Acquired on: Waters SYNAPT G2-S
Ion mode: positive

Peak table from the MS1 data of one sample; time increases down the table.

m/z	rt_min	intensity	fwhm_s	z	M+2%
329.843	21.92	8.9e2	100	-	-
357.843	21.92	7.4e2	84	-	-
379.820	21.92	6.3e2	40	-	-
429.239	21.92	5.2e2	131	-	-
362.927	21.92	4.2e2	44	-	-
367.799	21.92	4.2e2	56	-	-
319.817	21.92	3.9e2	59	-	-
421.789	21.92	2.4e2	43	-	-
250.837	21.92	2.0e2	20	-	-
399.805	22.00	5.7e2	43	-	-
447.804	22.00	3.5e2	40	-	-
469.791	22.00	3.4e2	28	-	-
468.753	22.00	2.7e2	72	-	-
464.745	22.00	2.6e2	23	-	-
445.802	22.00	2.3e2	48	-	-
328.883	22.06	5.4e2	23	-	-
309.869	22.06	4.1e2	28	-	-
173.868	22.06	3.9e2	56	-	-
251.907	22.06	2.9e2	56	-	-
343.826	22.06	2.8e2	15	-	-
405.848	22.06	2.8e2	77	-	-
412.790	22.06	2.7e2	39	-	-
389.780	22.06	2.5e2	64	-	-
444.766	22.06	2.2e2	56	-	-
259.879	22.06	2.1e2	59	-	-
368.827	22.06	2.1e2	28	-	-
328.872	22.12	7.2e2	40	1	-
209.939	22.12	3.7e2	48	-	-
219.935	22.12	2.9e2	33	-	-
268.880	22.12	2.9e2	36	-	-
434.742	22.12	2.6e2	64	-	-
382.830	22.12	2.2e2	40	-	-
314.878	22.20	5.5e2	123	-	-
289.860	22.20	4.6e2	69	-	-
370.835	22.20	4.1e2	28	-	-
341.839	22.20	3.3e2	92	-	-
408.785	22.20	3.1e2	108	-	-
387.810	22.20	2.8e2	40	-	-
309.857	22.20	2.6e2	28	-	-
484.762	22.20	2.4e2	84	-	-
